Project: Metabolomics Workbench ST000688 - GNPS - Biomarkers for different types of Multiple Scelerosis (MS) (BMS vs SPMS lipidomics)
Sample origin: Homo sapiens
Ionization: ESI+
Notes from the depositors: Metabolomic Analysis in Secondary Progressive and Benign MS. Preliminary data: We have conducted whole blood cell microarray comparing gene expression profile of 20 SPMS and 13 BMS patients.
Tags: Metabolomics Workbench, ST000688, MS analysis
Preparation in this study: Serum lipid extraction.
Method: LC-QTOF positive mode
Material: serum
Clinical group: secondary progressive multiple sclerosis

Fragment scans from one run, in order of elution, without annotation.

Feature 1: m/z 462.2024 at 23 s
112.8955 : 27, 114.8921 : 28, 116.8895 : 6, 134.0164 : 6, 136.9399 : 9, 200.0688 : 15, 248.7782 : 7, 262.9197 : 9, 265.9974 : 12, 272.8263 : 9, 278.8961 : 5, 282.0645 : 7, 288.7691 : 7, 298.0217 : 17, 299.0065 : 11, 304.7475 : 6, 306.7395 : 11, 320.7174 : 8, 322.7142 : 8, 342.9589 : 6, 344.1692 : 23, 380.0978 : 19, 380.9788 : 8, 403.0559 : 7, 403.1125 : 7, 429.0902 : 13, 444.1700 : 9, 462.2054 : 100

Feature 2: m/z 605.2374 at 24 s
112.8952 : 6, 114.8953 : 2, 136.9396 : 5, 202.9686 : 3, 218.9429 : 3, 234.9128 : 2, 260.9270 : 8, 276.9005 : 16, 277.1307 : 2, 284.9720 : 5, 292.8731 : 4, 293.8758 : 1, 294.8732 : 2, 300.9448 : 6, 309.1173 : 2, 321.1213 : 2, 424.9331 : 6, 440.9064 : 11, 464.9489 : 2, 506.9359 : 6, 507.0384 : 1, 507.1237 : 1, 507.8065 : 2, 522.9106 : 9, 523.0198 : 2, 545.0792 : 2, 561.2408 : 3, 605.2347 : 100

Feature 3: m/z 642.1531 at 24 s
112.8970 : 11, 114.8928 : 5, 116.8962 : 4, 136.9391 : 16, 218.9402 : 10, 234.9142 : 5, 278.9023 : 6, 292.8746 : 17, 294.8743 : 10, 296.8700 : 8, 300.9459 : 12, 302.9350 : 11, 308.8441 : 6, 310.8457 : 7, 316.9209 : 10, 363.9688 : 5, 380.9210 : 6, 440.9092 : 6, 480.9260 : 7, 484.7164 : 7, 541.8845 : 8, 543.8931 : 11, 543.9533 : 11, 544.2130 : 5, 562.9280 : 5, 606.2377 : 11, 622.8848 : 4, 642.1479 : 100

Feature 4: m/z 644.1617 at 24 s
112.8950 : 5, 136.9388 : 20, 202.9686 : 7, 218.9415 : 18, 234.9155 : 7, 268.8322 : 6, 284.9706 : 16, 292.8761 : 22, 294.8733 : 3, 300.9460 : 38, 316.9184 : 17, 382.9493 : 9, 398.9232 : 5, 448.8090 : 14, 448.9749 : 3, 464.7917 : 5, 464.9512 : 28, 472.8595 : 3, 480.9267 : 20, 545.9659 : 3, 546.7900 : 26, 546.9557 : 29, 562.9294 : 16, 584.1237 : 3, 600.2261 : 3, 616.1754 : 6, 629.1296 : 3, 644.1674 : 100

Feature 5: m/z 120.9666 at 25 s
53.0045 : 5, 61.0401 : 14, 61.0662 : 100, 65.0482 : 4, 67.9943 : 4, 79.9901 : 6, 120.9662 : 58

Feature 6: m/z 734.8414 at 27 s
112.8958 : 10, 136.9384 : 14, 176.8744 : 8, 218.9411 : 16, 234.9153 : 9, 276.9036 : 20, 292.8757 : 61, 300.9442 : 10, 316.9204 : 16, 318.9213 : 8, 374.8763 : 8, 398.9253 : 8, 440.9060 : 8, 456.8808 : 22, 472.8542 : 25, 473.0484 : 10, 480.9256 : 11, 538.8836 : 16, 554.8591 : 38, 570.8312 : 14, 578.9037 : 10, 636.8603 : 30, 636.9333 : 11, 652.8358 : 8, 674.9978 : 7, 675.0531 : 7, 675.1641 : 14, 734.8384 : 100

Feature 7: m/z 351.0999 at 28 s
81.0690 : 2, 94.9290 : 2, 104.9930 : 12, 112.8959 : 4, 120.9647 : 1, 136.9405 : 5, 179.1024 : 2, 186.9946 : 21, 214.9480 : 1, 235.0888 : 2, 252.9143 : 3, 268.9975 : 27, 269.0323 : 2, 269.0751 : 5, 269.1168 : 1, 269.1237 : 3, 269.1608 : 3, 291.0694 : 3, 291.0935 : 4, 315.2393 : 1, 316.1822 : 1, 333.2073 : 2, 351.0988 : 100

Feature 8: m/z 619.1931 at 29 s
136.9419 : 1, 307.0855 : 5, 323.0805 : 2, 333.0588 : 6, 335.0805 : 1, 351.0726 : 20, 394.9420 : 1, 409.1612 : 2, 454.9422 : 1, 536.9224 : 2, 537.0488 : 1, 558.8818 : 1, 559.0803 : 3, 575.2054 : 11, 601.2009 : 2, 619.1959 : 100

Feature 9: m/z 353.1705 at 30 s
74.0984 : 3, 96.9252 : 5, 112.8950 : 10, 127.0861 : 3, 144.9260 : 5, 172.9063 : 6, 205.1246 : 4, 209.1171 : 6, 233.0833 : 6, 251.1259 : 6, 254.9151 : 4, 264.9871 : 3, 271.0485 : 15, 271.0950 : 9, 281.1163 : 3, 292.9731 : 3, 293.0734 : 5, 293.1036 : 4, 293.1737 : 5, 293.2043 : 11, 294.1182 : 7, 299.2006 : 5, 307.2616 : 5, 317.2140 : 6, 321.1639 : 3, 335.2224 : 8, 336.3101 : 5, 353.1739 : 100

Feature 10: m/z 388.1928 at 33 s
105.0702 : 100, 106.0732 : 56, 121.0660 : 8, 122.0684 : 5, 129.0537 : 5, 268.1263 : 4, 275.1742 : 5, 292.2000 : 4

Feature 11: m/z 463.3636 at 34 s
88.1137 : 78, 376.2593 : 15, 463.3637 : 100

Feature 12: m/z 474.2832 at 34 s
59.0635 : 22, 88.0767 : 39, 88.1133 : 100, 119.0861 : 10, 387.1834 : 10, 414.2064 : 33, 415.2094 : 13, 421.3391 : 4, 432.2195 : 5

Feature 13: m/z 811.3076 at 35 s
414.2159 : 13, 425.1353 : 100, 811.3068 : 10

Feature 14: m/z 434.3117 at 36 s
59.0629 : 18, 107.0875 : 1, 119.0854 : 6, 120.0888 : 4, 121.0670 : 1, 121.0926 : 1, 135.0796 : 2, 136.0840 : 2, 283.1434 : 1, 302.1807 : 1, 374.2447 : 2, 376.2596 : 4, 389.1887 : 2, 417.2174 : 14, 434.3117 : 100

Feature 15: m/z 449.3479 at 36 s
74.0976 : 22, 293.1859 : 1, 302.1869 : 1, 376.2590 : 11, 377.2599 : 1, 449.3477 : 100

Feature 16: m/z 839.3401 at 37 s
425.1348 : 21, 453.1665 : 100, 463.3636 : 23, 464.3679 : 26, 839.3436 : 10

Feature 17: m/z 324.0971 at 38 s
87.0500 : 2, 101.0586 : 1, 143.0846 : 3, 149.0206 : 4, 205.0843 : 2, 223.0986 : 1, 243.1006 : 1, 262.9819 : 5, 271.2148 : 4, 280.1778 : 4, 289.2122 : 1, 307.1899 : 3, 324.0988 : 100

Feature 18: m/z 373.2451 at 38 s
88.1127 : 100, 135.0452 : 7, 201.0544 : 25, 286.1429 : 96, 355.2632 : 15, 357.2206 : 7, 373.2458 : 40

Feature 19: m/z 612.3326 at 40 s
91.0544 : 5, 181.0997 : 4, 198.1272 : 100, 219.1732 : 3, 226.2028 : 5, 377.2652 : 3, 552.1356 : 4, 552.7968 : 3, 559.3997 : 4, 612.3295 : 74

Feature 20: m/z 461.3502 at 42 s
74.0980 : 4, 119.0852 : 61, 120.0883 : 33, 135.0797 : 20, 136.0836 : 11, 281.1384 : 7, 282.1402 : 8, 405.1201 : 4, 415.2122 : 9, 416.2138 : 100

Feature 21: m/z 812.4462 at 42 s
398.2400 : 61, 425.1473 : 100, 426.1515 : 99, 812.4456 : 9

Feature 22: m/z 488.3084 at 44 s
74.0976 : 6, 102.0924 : 3, 102.1283 : 46, 175.0138 : 2, 331.1298 : 7, 387.1915 : 11, 470.3409 : 3, 471.3628 : 2, 488.3099 : 100

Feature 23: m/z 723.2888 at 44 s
337.1042 : 100, 409.1733 : 24, 723.2880 : 24

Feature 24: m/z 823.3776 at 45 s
409.1737 : 11, 437.1927 : 100, 823.3767 : 36

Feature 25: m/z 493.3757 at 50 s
102.1282 : 19, 165.0294 : 2, 175.0139 : 4, 275.0662 : 2, 321.0288 : 2, 331.1283 : 19, 339.0381 : 4, 363.1732 : 2, 364.1740 : 4, 369.1337 : 2, 374.2430 : 3, 377.0893 : 11, 387.1923 : 9, 392.2531 : 2, 395.1004 : 22, 405.3303 : 2, 411.1863 : 2, 433.1526 : 10, 451.1620 : 55, 457.3620 : 4, 475.3727 : 7, 476.2988 : 5, 491.7963 : 2, 493.3737 : 100

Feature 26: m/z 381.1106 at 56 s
125.0973 : 1, 151.0708 : 1, 154.9340 : 1, 222.9684 : 1, 253.1428 : 1, 260.9572 : 3, 278.9590 : 2, 299.1619 : 2, 299.2169 : 1, 321.1325 : 5, 331.2231 : 2, 339.1428 : 2, 339.1710 : 2, 345.2763 : 1, 349.2344 : 1, 363.2899 : 2, 363.3244 : 3, 364.3150 : 1, 381.1091 : 100

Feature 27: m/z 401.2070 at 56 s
59.0629 : 100, 88.0760 : 4, 88.1139 : 44, 89.0788 : 4, 89.1171 : 22, 133.0997 : 3, 257.1442 : 5, 296.9552 : 4, 300.1568 : 8, 319.2308 : 11, 341.0933 : 47, 356.2433 : 8, 356.2626 : 6, 366.3085 : 11, 384.2643 : 6, 401.2130 : 42

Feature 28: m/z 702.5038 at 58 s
163.0779 : 5, 230.2473 : 100, 702.5061 : 81

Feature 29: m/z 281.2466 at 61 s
55.0561 : 4, 57.0710 : 4, 81.0696 : 7, 98.9754 : 7, 109.1042 : 4, 119.0838 : 4, 121.0284 : 8, 122.0314 : 6, 133.0636 : 3, 135.1261 : 3, 141.1268 : 8, 147.1175 : 3, 149.0225 : 57, 150.0258 : 80, 151.0277 : 100, 161.0965 : 8, 180.9771 : 11, 206.0901 : 4, 207.0896 : 13, 220.9648 : 4, 221.2260 : 3, 222.0049 : 3, 245.2213 : 11, 263.2000 : 15, 263.2346 : 8

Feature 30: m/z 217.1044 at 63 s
98.9747 : 10, 98.9847 : 4, 143.0722 : 2, 157.0160 : 2, 160.1091 : 3, 173.0782 : 3, 200.2035 : 19, 217.1043 : 100

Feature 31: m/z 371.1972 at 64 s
59.0619 : 100, 71.0896 : 8, 83.0508 : 5, 95.0894 : 3, 101.0596 : 11, 111.0425 : 3, 129.0543 : 39, 147.0651 : 7, 175.0131 : 35, 241.1733 : 15, 259.1888 : 9, 268.2630 : 26, 269.1839 : 7, 289.1552 : 4, 311.1960 : 6, 311.2202 : 20, 315.1352 : 50, 326.3107 : 6, 371.1989 : 84

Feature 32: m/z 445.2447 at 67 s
59.0625 : 29, 175.0145 : 3, 231.0793 : 8, 265.1508 : 5, 301.1405 : 3, 315.0016 : 3, 329.1169 : 5, 385.1805 : 6, 398.2445 : 4, 399.3275 : 8, 400.2509 : 3, 409.3107 : 10, 427.3106 : 16, 445.2423 : 100

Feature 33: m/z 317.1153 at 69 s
57.0715 : 2, 81.0705 : 1, 95.0848 : 3, 98.9753 : 2, 196.9215 : 1, 202.1315 : 1, 208.1734 : 1, 214.9514 : 4, 256.9631 : 20, 263.2422 : 3, 264.2444 : 5, 274.9721 : 8, 274.9855 : 2, 281.3513 : 2, 282.2500 : 12, 299.1357 : 1, 299.2622 : 4, 300.2617 : 5, 300.2725 : 2, 317.1134 : 100

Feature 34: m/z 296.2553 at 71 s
95.0889 : 4, 121.0284 : 3, 149.0225 : 100, 205.0844 : 13, 240.0908 : 5, 279.1595 : 15, 279.1788 : 11, 296.2555 : 62

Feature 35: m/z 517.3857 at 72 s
104.1068 : 11, 146.9823 : 7, 311.2576 : 5, 312.2613 : 5, 403.2819 : 4, 414.2108 : 6, 457.2327 : 17, 458.2347 : 100, 463.3592 : 4, 481.3693 : 5, 499.3769 : 17, 515.6540 : 4, 517.3853 : 85

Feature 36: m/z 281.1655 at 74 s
122.0319 : 5, 123.0362 : 6, 149.0229 : 54, 150.0261 : 86, 151.0277 : 100, 205.0824 : 3, 206.0901 : 6, 207.0885 : 11, 224.0977 : 4, 235.2388 : 4, 245.2258 : 6, 263.2365 : 4, 281.1638 : 21

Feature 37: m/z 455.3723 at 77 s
59.0739 : 19, 100.1139 : 3, 179.1377 : 11, 184.0686 : 11, 184.0912 : 15, 187.1407 : 7, 197.0819 : 4, 203.1742 : 8, 285.2221 : 14, 297.1862 : 5, 323.2586 : 5, 331.1302 : 19, 334.9239 : 10, 337.2706 : 25, 377.3406 : 59, 383.3279 : 26, 395.3543 : 71, 401.3081 : 21, 401.3369 : 79, 401.3646 : 5, 405.3356 : 22, 419.3503 : 60, 455.3671 : 100

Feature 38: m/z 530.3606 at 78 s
88.1119 : 27, 103.0397 : 2, 119.0826 : 1, 131.0846 : 1, 133.1035 : 1, 135.1127 : 2, 143.0899 : 1, 145.1093 : 1, 146.9812 : 3, 147.1152 : 1, 161.1348 : 1, 184.0724 : 2, 185.1338 : 1, 203.1782 : 1, 245.2222 : 2, 269.2202 : 3, 281.2452 : 8, 299.2520 : 2, 317.2727 : 4, 330.2819 : 1, 343.1943 : 3, 387.1877 : 4, 389.2668 : 32, 471.2453 : 3, 479.1861 : 10, 520.3388 : 2, 521.3443 : 1, 530.3570 : 100

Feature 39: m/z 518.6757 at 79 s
104.1123 : 23, 183.1441 : 8, 184.0723 : 100, 256.9677 : 18, 455.1783 : 61, 461.2081 : 49, 483.3058 : 38, 483.3609 : 76, 500.3732 : 19, 501.3881 : 26

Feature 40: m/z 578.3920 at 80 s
184.0724 : 14, 502.3271 : 6, 520.3387 : 100, 578.3947 : 18

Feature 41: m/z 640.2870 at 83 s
104.1078 : 2, 203.0077 : 6, 244.9512 : 2, 262.0814 : 7, 304.0229 : 3, 338.0659 : 2, 360.0469 : 2, 477.1688 : 2, 483.2506 : 4, 499.2262 : 3, 507.2641 : 2, 521.1904 : 2, 524.2448 : 4, 537.1906 : 49, 542.3227 : 9, 558.2915 : 15, 566.3168 : 2, 566.3348 : 2, 580.2711 : 4, 581.2722 : 2, 582.2948 : 3, 640.2899 : 100

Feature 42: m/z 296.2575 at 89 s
149.0222 : 100, 184.0166 : 8, 205.0865 : 13, 240.0840 : 6, 279.1569 : 5, 279.2292 : 5, 296.2560 : 28

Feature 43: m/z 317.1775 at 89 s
57.0749 : 1, 71.9579 : 1, 98.9783 : 2, 105.0713 : 1, 110.9778 : 2, 133.0371 : 1, 133.0995 : 1, 153.0214 : 1, 167.0384 : 2, 172.9435 : 1, 196.9129 : 1, 209.0874 : 2, 256.2553 : 2, 256.9645 : 13, 257.0067 : 1, 257.2047 : 7, 261.1147 : 1, 274.9721 : 2, 315.1688 : 1, 317.1785 : 100

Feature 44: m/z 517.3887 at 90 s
146.9808 : 1, 265.1972 : 1, 313.2710 : 2, 323.2374 : 2, 367.2625 : 1, 397.1870 : 1, 403.3565 : 1, 458.2356 : 1, 459.2460 : 10, 463.3531 : 1, 481.3690 : 2, 499.3805 : 4, 515.7350 : 1, 517.3854 : 100

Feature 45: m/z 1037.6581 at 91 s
459.2474 : 2, 483.2486 : 2, 518.3209 : 10, 519.3260 : 1, 542.3210 : 11, 568.3362 : 1, 569.3376 : 1, 1034.2863 : 1, 1037.6549 : 100

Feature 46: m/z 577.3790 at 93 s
59.0622 : 1, 146.9815 : 1, 279.1258 : 1, 353.2011 : 1, 391.3533 : 2, 416.2081 : 1, 431.3133 : 2, 449.3375 : 1, 456.1886 : 1, 459.2588 : 1, 460.2509 : 7, 463.3848 : 1, 517.1912 : 1, 517.2385 : 1, 517.2827 : 1, 517.3119 : 1, 517.3589 : 1, 518.3215 : 1, 519.3232 : 16, 525.8918 : 1, 541.4545 : 2, 559.3694 : 5, 559.3983 : 1, 559.4364 : 1, 559.4619 : 1, 560.3919 : 1, 575.4948 : 1, 577.3815 : 100

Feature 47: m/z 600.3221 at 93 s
89.0593 : 3, 104.1071 : 27, 105.1102 : 7, 133.0848 : 8, 146.9804 : 3, 177.1110 : 4, 313.2719 : 4, 415.2530 : 25, 437.2035 : 21, 459.2473 : 46, 518.3207 : 100, 540.3029 : 10, 583.4391 : 5, 600.3205 : 69

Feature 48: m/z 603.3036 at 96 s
104.1071 : 5, 146.9805 : 3, 459.2477 : 37, 518.3213 : 100, 521.3317 : 6, 543.3696 : 3, 585.4313 : 4, 603.2995 : 59

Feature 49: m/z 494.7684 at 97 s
184.0737 : 23, 293.1834 : 3, 349.3610 : 4, 375.1850 : 100, 413.3597 : 15, 416.3680 : 12, 432.1932 : 4, 434.3788 : 12, 435.1910 : 4, 437.2007 : 16, 453.1978 : 24, 459.3765 : 18, 478.3310 : 8

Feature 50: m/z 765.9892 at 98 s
104.1073 : 4, 459.2477 : 27, 518.3206 : 100, 519.3250 : 17, 765.9867 : 14

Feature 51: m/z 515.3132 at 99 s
86.0978 : 2, 104.1070 : 14, 162.9450 : 2, 180.9569 : 1, 184.0726 : 1, 192.9563 : 1, 236.9841 : 1, 240.0986 : 3, 260.9214 : 1, 290.9365 : 1, 295.1920 : 1, 313.2724 : 4, 316.9485 : 2, 319.9964 : 1, 419.1861 : 3, 419.2534 : 1, 431.1881 : 3, 449.1935 : 2, 455.1603 : 1, 475.2109 : 2, 476.7704 : 1, 478.2592 : 3, 478.3279 : 16, 479.3313 : 2, 485.7757 : 6, 486.2742 : 2, 513.6577 : 2, 515.3133 : 100
